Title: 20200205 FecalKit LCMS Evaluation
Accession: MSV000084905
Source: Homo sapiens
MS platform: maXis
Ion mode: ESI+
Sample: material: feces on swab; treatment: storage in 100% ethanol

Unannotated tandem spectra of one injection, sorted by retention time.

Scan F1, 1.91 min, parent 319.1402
132.023  6
157.052  8
159.091  23
187.090  10
203.062  12
229.085  6
230.081  8
231.060  18
259.104  27
260.108  6
277.118  69
278.122  10
284.101  17
297.038  8
300.071  8
302.115  17
317.135  8
319.141  100

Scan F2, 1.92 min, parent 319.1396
120.055  7
130.061  6
159.092  40
161.044  6
173.110  7
187.088  22
188.092  6
203.063  10
220.071  6
231.061  20
259.110  11
277.118  83
278.124  12
284.100  8
300.115  8
302.120  12
317.147  6
319.142  100

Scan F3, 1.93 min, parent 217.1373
82.033  5
84.047  10
110.044  5
118.058  9
121.073  6
130.083  6
143.050  5
146.096  7
153.004  5
166.008  5
174.928  5
180.047  5
186.109  5
193.041  12
196.057  6
197.057  9
200.034  5
217.137  100

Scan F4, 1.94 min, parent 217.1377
83.057  4
86.065  5
118.060  19
143.095  6
145.052  8
146.094  26
147.020  4
157.112  5
163.085  5
166.031  5
171.128  10
172.133  6
176.975  4
176.996  9
190.140  5
203.019  4
204.043  9
217.139  100

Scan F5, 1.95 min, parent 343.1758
86.065  4
116.046  5
123.023  4
130.027  4
149.080  5
163.019  4
199.071  4
213.876  4
214.100  6
215.126  8
217.122  4
229.109  4
265.037  11
283.048  12
284.050  5
325.064  9
341.203  4
343.176  100

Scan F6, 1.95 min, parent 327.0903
86.065  19
110.044  10
114.994  11
116.044  41
124.047  16
136.998  13
184.023  58
185.145  25
262.106  10
273.106  12
279.107  13
283.041  10
303.035  12
308.145  13
325.063  26
325.134  18
325.169  29
327.091  100

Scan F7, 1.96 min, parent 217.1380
84.051  5
99.054  7
115.014  4
118.060  14
136.051  6
143.095  6
144.020  4
144.057  7
145.078  5
145.987  4
146.038  5
146.100  6
149.091  5
176.984  6
178.108  4
185.038  6
199.132  5
217.137  100

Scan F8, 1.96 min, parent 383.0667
110.044  26
132.042  8
133.040  10
138.046  9
153.044  8
163.063  9
177.034  11
182.068  9
192.081  19
219.107  8
237.104  14
263.050  8
280.128  9
366.149  11
376.185  10
381.169  11
381.192  22
383.068  100

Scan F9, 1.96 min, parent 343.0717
86.065  14
129.076  18
130.060  14
136.998  41
163.017  36
169.081  15
173.072  15
186.065  18
218.064  16
237.033  21
238.023  18
256.082  14
265.032  14
283.047  100
325.061  66
341.144  23
341.173  14
343.067  13

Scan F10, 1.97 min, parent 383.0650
86.067  5
120.054  4
136.056  11
173.106  10
184.022  4
201.105  7
203.057  4
215.123  7
252.150  5
286.121  5
319.120  6
349.161  4
366.155  5
367.135  5
368.176  5
381.163  10
381.204  4
383.067  100

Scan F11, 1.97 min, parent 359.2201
86.066  73
118.059  44
132.079  32
137.000  63
163.019  95
183.092  35
191.023  37
197.112  33
233.029  53
237.039  55
255.049  50
265.035  64
283.046  100
284.051  43
301.055  33
325.063  52
341.207  73
359.218  34

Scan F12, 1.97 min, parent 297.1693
84.052  6
86.069  16
102.028  6
118.059  5
123.018  6
136.050  7
142.056  4
147.058  5
150.035  5
195.095  37
197.111  22
222.117  5
255.110  8
275.083  5
278.096  8
283.113  5
295.152  93
297.167  100

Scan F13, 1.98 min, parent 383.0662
86.066  5
168.052  4
173.108  14
182.058  5
186.077  4
187.086  5
201.105  15
233.068  4
234.101  4
235.123  4
238.116  4
252.081  4
268.156  4
324.123  4
351.121  4
381.151  5
381.205  4
383.066  100

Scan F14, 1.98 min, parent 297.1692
86.067  26
87.070  6
129.075  8
133.053  5
136.053  9
181.056  7
182.059  5
190.069  5
195.094  8
196.093  5
197.110  7
236.114  5
240.065  7
278.094  8
279.120  5
295.101  7
295.154  43
297.166  100

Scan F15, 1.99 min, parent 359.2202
86.066  27
118.059  90
132.076  24
136.999  41
163.016  46
196.125  63
197.113  74
214.141  40
225.108  33
233.027  50
242.137  38
265.035  31
283.049  48
325.060  43
341.207  100
342.194  43
357.200  32
359.221  74

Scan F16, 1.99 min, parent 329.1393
86.066  6
116.045  5
120.055  100
121.059  13
129.078  4
136.051  4
140.046  6
146.070  10
165.034  6
182.062  13
182.099  7
210.097  10
213.141  5
283.133  6
303.029  5
327.136  6
327.187  17
329.142  15

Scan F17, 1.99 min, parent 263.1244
84.051  10
86.065  21
100.994  7
116.044  69
117.022  7
120.055  53
121.058  12
130.037  10
135.069  27
137.090  8
157.056  11
164.048  10
196.018  14
201.097  8
205.037  8
210.096  8
217.080  11
263.124  100

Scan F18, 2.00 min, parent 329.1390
84.051  5
86.066  11
116.045  6
120.055  100
121.058  11
136.050  3
182.062  13
182.097  4
201.113  5
210.095  18
213.083  4
213.141  5
314.172  3
327.139  9
327.185  14
329.141  31

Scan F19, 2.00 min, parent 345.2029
86.065  20
127.060  11
141.078  45
166.063  11
169.075  21
183.093  24
184.097  11
186.103  99
200.120  70
211.089  11
214.101  100
215.075  11
215.103  15
228.118  62
325.063  13
328.172  12
343.169  30
345.205  19

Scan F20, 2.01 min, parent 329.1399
84.012  8
86.066  6
115.052  7
120.055  100
121.058  23
136.049  9
152.046  6
169.148  9
182.062  10
187.126  9
192.085  6
197.113  6
211.103  6
215.121  9
229.085  6
274.049  7
327.132  9
329.144  42

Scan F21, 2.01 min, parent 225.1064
84.049  9
100.996  7
119.037  9
126.031  19
148.029  7
148.076  13
149.084  13
153.081  9
161.087  21
162.069  10
179.097  23
189.020  8
189.088  8
195.094  14
199.031  7
208.089  7
216.045  7
225.109  100

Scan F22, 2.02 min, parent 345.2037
86.066  51
141.079  17
155.095  20
169.077  40
183.094  50
186.106  95
187.087  33
193.083  16
200.118  100
201.120  22
211.086  20
214.103  39
215.084  16
228.120  53
311.156  17
329.095  18
343.173  18
345.199  34

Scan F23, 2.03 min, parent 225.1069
126.030  17
127.038  13
136.014  19
141.935  17
160.972  15
161.011  13
161.084  18
162.114  10
168.017  11
179.097  77
180.038  13
184.926  15
192.980  10
206.065  18
207.094  62
208.099  20
211.058  16
225.104  100

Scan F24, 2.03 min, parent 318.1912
84.049  6
86.066  11
118.062  8
128.086  6
129.077  7
132.078  9
159.090  48
173.107  100
174.113  8
187.087  36
188.094  6
201.105  92
202.107  13
203.121  5
316.136  10
316.171  6
316.204  15
318.191  9

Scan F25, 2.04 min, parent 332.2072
86.065  17
120.057  10
128.083  20
129.076  18
170.037  12
173.107  100
174.114  12
181.027  9
187.088  11
187.128  13
201.101  40
205.073  9
209.071  9
215.127  16
221.083  9
232.166  11
288.159  10
302.084  12

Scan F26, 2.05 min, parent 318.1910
86.065  20
87.025  6
102.062  7
118.059  7
128.082  10
149.038  7
159.090  22
173.107  100
174.111  11
187.089  26
201.105  87
202.108  4
231.160  7
246.100  4
254.107  4
272.086  5
316.127  10
316.197  12

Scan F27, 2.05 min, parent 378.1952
86.066  25
116.043  16
118.059  12
119.022  14
120.056  24
136.054  12
152.083  13
176.112  13
181.025  22
183.092  12
187.052  10
200.122  19
215.121  100
216.122  14
233.114  23
247.092  15
297.143  14
378.196  87

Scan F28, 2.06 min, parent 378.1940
86.067  7
116.041  7
120.052  6
136.053  22
138.034  7
172.055  10
182.036  7
200.124  11
215.122  52
216.125  8
228.118  10
233.116  19
258.089  7
261.111  25
335.154  7
376.177  14
376.213  13
378.194  100

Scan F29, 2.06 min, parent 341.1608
86.064  7
120.056  5
147.089  4
152.051  4
178.064  5
187.066  4
200.086  7
205.080  8
224.116  4
241.106  9
283.042  4
305.131  4
322.177  4
323.146  4
325.099  4
339.145  9
339.185  6
341.160  100

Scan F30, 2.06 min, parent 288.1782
84.051  12
86.066  44
114.029  10
120.054  10
129.077  100
132.076  38
143.093  15
156.052  9
157.055  9
157.076  52
158.077  8
171.097  7
213.090  7
221.068  8
222.092  9
261.139  8
270.076  11
288.181  8

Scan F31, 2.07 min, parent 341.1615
86.066  11
110.043  9
112.020  7
133.013  7
147.053  8
162.058  8
200.088  10
205.079  11
206.063  9
241.098  8
287.130  11
295.157  14
305.138  17
311.167  9
323.104  7
323.156  9
339.187  8
341.161  100

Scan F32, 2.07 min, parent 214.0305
84.927  28
86.029  6
120.054  5
125.960  18
128.944  5
131.902  6
139.094  7
141.994  6
143.982  5
154.044  8
168.054  5
168.096  6
171.081  5
178.018  7
185.149  6
191.036  6
195.999  5
214.030  100

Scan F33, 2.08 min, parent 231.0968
83.018  5
102.024  4
130.041  6
143.049  18
144.056  12
146.039  15
154.042  8
157.064  9
158.074  100
159.076  10
168.060  16
170.033  4
183.986  9
188.049  13
196.056  8
214.069  37
220.025  7
231.096  68

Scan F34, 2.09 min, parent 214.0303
86.068  4
125.962  12
131.904  4
138.984  4
149.023  4
154.042  4
156.080  4
157.077  4
160.022  4
160.071  4
167.097  3
168.061  11
169.067  5
170.076  8
190.088  4
190.110  4
200.026  4
214.031  100

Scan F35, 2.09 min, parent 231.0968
128.023  9
130.041  16
143.048  19
144.055  14
146.038  27
156.053  9
158.074  100
159.076  12
167.052  9
168.059  22
169.064  9
183.990  11
185.088  11
188.053  25
202.001  8
214.067  36
220.028  12
231.098  63

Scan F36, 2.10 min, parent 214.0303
84.927  37
96.982  10
100.046  10
123.052  13
125.961  26
126.961  10
155.014  17
158.044  13
160.006  10
162.034  10
167.052  18
169.063  15
187.122  11
197.992  14
198.019  10
199.115  20
204.027  11
214.030  100

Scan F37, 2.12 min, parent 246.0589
81.004  11
86.066  24
87.069  6
124.060  8
166.047  12
170.092  7
172.090  12
173.991  8
178.120  7
182.076  9
185.031  7
198.965  8
201.090  8
215.127  7
227.068  33
228.084  15
244.064  6
246.057  100

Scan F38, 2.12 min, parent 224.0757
114.047  6
122.034  73
123.040  9
124.014  6
129.075  7
150.031  8
164.050  62
165.053  6
182.062  100
183.076  6
192.066  6
200.108  9
206.063  32
207.068  7
207.096  9
214.049  6
214.077  7
224.076  88

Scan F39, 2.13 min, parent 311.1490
83.017  4
86.066  4
101.030  4
101.042  4
110.036  4
120.055  3
134.036  4
139.017  4
149.048  5
181.029  7
192.074  4
211.093  8
211.126  4
264.099  5
292.110  5
309.137  6
309.168  10
311.151  100

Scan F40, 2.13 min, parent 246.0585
86.065  13
95.056  5
101.078  6
111.058  6
124.057  6
129.080  5
139.030  5
143.021  5
157.068  8
182.079  9
196.092  5
200.024  5
204.066  5
227.069  100
228.083  27
229.073  16
235.135  5
243.106  6

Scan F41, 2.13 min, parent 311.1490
83.019  2
84.050  3
111.028  2
116.043  2
129.031  3
129.076  1
136.052  2
162.084  2
175.066  2
181.036  1
193.078  6
211.091  13
292.151  2
293.104  2
293.139  2
309.129  3
309.172  7
311.149  100

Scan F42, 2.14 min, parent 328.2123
86.066  28
116.045  15
120.057  12
183.130  24
192.084  12
207.051  12
210.095  35
211.127  16
215.122  100
216.122  9
221.086  9
229.139  22
238.062  9
240.081  10
260.178  9
300.141  9
326.118  9
328.209  43

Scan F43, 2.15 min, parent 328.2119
86.064  29
110.034  20
116.047  17
136.054  24
148.053  18
152.049  17
164.086  18
169.113  18
183.129  21
210.093  55
211.094  20
211.128  15
215.120  60
229.138  58
299.071  16
309.167  19
317.092  17
328.213  100

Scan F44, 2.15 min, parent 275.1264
120.054  14
129.076  12
130.033  10
132.053  15
137.035  9
146.039  10
146.091  21
158.100  8
159.065  8
162.069  9
184.073  12
194.070  8
197.062  9
204.012  9
225.051  8
261.027  9
265.146  10
275.128  100

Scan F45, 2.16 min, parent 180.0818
79.022  3
80.017  18
82.950  3
84.928  7
94.030  3
96.051  4
97.965  3
101.032  12
107.057  3
116.905  3
136.053  3
150.066  3
151.063  3
157.013  9
160.012  3
163.063  2
166.017  4
180.083  100

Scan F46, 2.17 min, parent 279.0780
86.066  2
92.020  5
108.016  6
122.048  1
124.062  18
125.064  2
155.989  16
156.994  1
186.015  18
187.016  3
188.011  1
204.026  15
205.029  2
206.024  1
210.092  1
213.097  3
269.754  1
279.078  100

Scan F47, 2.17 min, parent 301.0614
86.065  11
120.057  4
129.079  6
130.040  4
132.057  4
132.078  5
136.052  3
159.066  6
170.035  3
171.094  5
201.101  4
203.120  3
210.074  3
213.107  3
239.110  3
284.078  3
299.134  5
301.062  100

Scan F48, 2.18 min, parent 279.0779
92.019  6
108.017  7
122.045  1
124.061  22
125.066  2
155.989  16
156.992  2
186.014  19
187.015  1
204.026  17
205.028  1
213.095  3
214.099  1
279.078  100

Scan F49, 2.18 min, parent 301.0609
86.067  7
120.053  2
129.076  2
142.061  2
158.084  3
159.071  4
170.038  2
171.095  2
182.087  2
198.078  3
202.103  2
203.123  2
219.118  2
262.064  2
284.080  3
286.094  2
299.143  3
301.061  100

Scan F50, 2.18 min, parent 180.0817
79.024  2
80.018  21
82.978  2
83.016  7
94.036  5
101.030  5
134.074  4
137.004  2
140.991  3
141.009  3
150.030  2
150.067  2
159.013  3
159.079  3
161.040  2
163.058  3
176.997  2
180.081  100

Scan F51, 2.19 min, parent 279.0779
92.019  6
108.016  8
122.044  1
123.054  1
124.061  21
125.065  1
155.989  15
156.992  2
186.013  15
187.016  1
204.026  19
205.029  2
206.024  1
213.095  3
214.099  1
279.078  100

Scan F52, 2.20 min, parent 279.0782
92.020  4
93.023  1
108.017  8
109.020  1
122.047  1
124.061  19
125.064  2
155.989  17
156.992  1
157.989  1
186.013  17
187.016  2
204.026  15
205.027  2
213.096  4
279.078  100

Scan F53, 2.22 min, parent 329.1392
116.045  4
119.023  9
120.054  9
136.052  100
137.052  4
141.000  3
154.066  3
166.065  13
169.115  4
173.073  4
185.145  5
197.110  5
201.106  3
206.063  4
213.142  9
327.128  9
327.186  4
329.142  29

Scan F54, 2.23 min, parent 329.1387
86.066  4
91.025  3
119.023  10
120.052  3
136.051  100
137.055  4
166.063  8
169.111  7
173.045  3
183.128  3
198.112  4
215.122  12
229.138  12
235.063  3
327.119  7
327.176  7
329.140  27

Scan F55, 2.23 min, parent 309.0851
84.050  11
86.067  21
116.043  12
120.056  13
134.034  10
139.014  100
163.019  10
176.984  12
181.029  90
182.029  26
193.042  12
209.086  9
237.070  12
289.140  10
307.073  11
307.123  15
307.152  42
307.198  12

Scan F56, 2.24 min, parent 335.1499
84.050  3
116.044  4
120.055  6
135.031  5
138.031  3
139.015  3
204.115  3
208.108  4
235.093  28
236.101  3
237.111  3
285.091  3
298.127  3
309.182  3
319.150  3
333.128  4
333.173  5
335.150  100

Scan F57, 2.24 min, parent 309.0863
86.065  20
109.024  11
129.028  12
134.038  12
134.069  12
139.014  80
181.031  98
182.036  20
185.143  13
198.075  18
217.123  15
245.062  22
265.185  12
267.137  15
271.108  14
277.176  17
278.115  15
307.154  100

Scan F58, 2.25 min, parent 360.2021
86.066  66
118.060  22
171.097  17
181.060  16
184.112  16
186.076  16
201.102  37
213.104  22
213.140  22
217.116  16
219.135  27
229.103  100
243.118  46
261.127  16
339.110  18
343.075  17
358.143  21
360.202  32

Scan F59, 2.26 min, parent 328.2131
86.065  7
113.043  5
116.043  6
120.057  7
136.051  10
166.068  5
173.111  5
183.129  9
197.108  18
207.063  5
211.129  18
215.122  76
216.125  8
308.156  8
326.095  9
326.126  8
326.167  42
328.213  100

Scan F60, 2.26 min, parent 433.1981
84.050  6
86.066  13
116.044  9
136.050  9
160.028  4
171.094  5
201.072  5
240.102  5
243.081  6
269.088  5
299.080  5
312.142  6
354.172  5
414.228  7
415.176  5
431.194  7
431.251  5
433.199  100

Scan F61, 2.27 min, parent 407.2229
86.066  38
120.055  74
136.049  26
146.033  19
167.066  16
197.081  16
215.122  19
233.149  75
244.085  23
257.080  16
261.147  100
263.156  18
268.078  17
278.097  24
299.142  17
381.668  17
405.133  21
405.169  41

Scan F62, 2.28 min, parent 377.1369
81.000  1
86.066  2
117.028  1
120.043  1
120.055  1
172.067  8
173.067  1
198.047  4
200.063  3
216.065  1
233.151  1
243.072  34
244.076  4
257.080  1
359.127  2
375.129  2
375.180  2
377.137  100

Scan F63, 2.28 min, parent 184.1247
97.939  9
100.088  5
113.946  3
114.100  22
115.104  1
115.994  2
116.032  2
125.960  3
129.024  1
138.067  3
139.071  1
141.935  10
156.128  3
157.128  1
159.025  2
159.949  2
169.012  2
184.125  100

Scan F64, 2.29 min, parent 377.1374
81.002  2
86.067  2
117.027  1
120.051  1
172.066  7
173.068  2
197.065  1
198.047  8
200.059  2
216.058  1
233.143  1
234.152  1
243.073  32
244.073  7
359.123  2
375.141  2
375.196  2
377.138  100

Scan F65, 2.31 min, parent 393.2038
84.014  4
84.052  3
86.065  11
88.010  3
120.056  4
129.076  3
136.050  4
162.078  3
183.134  3
186.111  3
211.123  5
213.140  9
279.121  13
280.117  4
289.150  3
375.186  3
391.195  8
393.202  100

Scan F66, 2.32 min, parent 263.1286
86.066  100
114.027  8
129.029  6
135.020  6
147.030  6
150.035  28
162.070  7
163.065  12
166.038  6
204.990  6
216.062  9
217.116  12
218.103  8
231.781  6
245.125  6
247.082  7
258.085  6
263.126  98

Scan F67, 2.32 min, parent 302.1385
84.050  13
86.066  13
112.061  14
114.029  15
116.046  33
117.032  11
125.040  12
132.057  23
156.058  11
159.070  100
160.073  14
170.043  24
184.055  11
257.113  13
282.100  13
284.082  27
285.110  82
300.131  24

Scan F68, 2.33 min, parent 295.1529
84.051  6
86.065  15
91.024  14
116.045  8
119.025  8
120.054  10
121.037  8
136.051  100
137.053  13
160.090  6
166.064  8
182.070  6
216.092  6
259.091  6
278.128  6
293.139  6
293.174  8
295.156  52

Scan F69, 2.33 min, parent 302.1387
86.066  40
91.024  14
110.043  15
114.025  25
120.055  20
126.064  12
132.055  30
151.015  13
159.070  100
160.071  20
170.038  18
254.160  12
259.099  12
285.112  60
286.102  17
292.108  12
300.115  15
302.135  83

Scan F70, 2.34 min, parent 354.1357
130.039  26
134.037  10
136.048  14
150.032  27
152.046  15
159.092  34
163.066  16
187.087  10
207.057  11
225.069  19
267.098  10
275.106  14
281.113  26
282.119  10
292.130  10
293.118  14
310.144  15
354.136  100

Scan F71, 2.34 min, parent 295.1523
86.065  21
116.043  10
120.054  19
129.077  11
136.051  100
137.057  18
152.085  9
164.048  10
174.069  9
196.065  9
208.122  11
209.094  9
234.138  9
235.116  10
249.144  15
268.067  9
293.138  12
295.154  82

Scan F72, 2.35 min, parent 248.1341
85.033  4
103.047  3
113.032  4
118.060  100
119.063  9
124.059  7
142.062  4
144.042  11
184.078  7
186.086  3
202.089  18
212.107  4
230.123  10
248.136  71

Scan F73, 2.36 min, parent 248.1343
85.034  4
102.027  6
103.046  4
113.032  3
118.060  100
119.063  7
124.052  7
142.063  4
184.076  4
202.090  23
212.117  6
230.124  18
248.135  70

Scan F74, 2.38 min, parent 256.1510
86.065  8
114.101  3
140.120  3
168.115  16
176.043  4
186.131  4
194.099  4
202.034  3
209.065  3
210.147  7
212.052  3
238.057  5
238.139  60
239.070  4
239.142  11
240.149  3
251.139  3
256.151  100
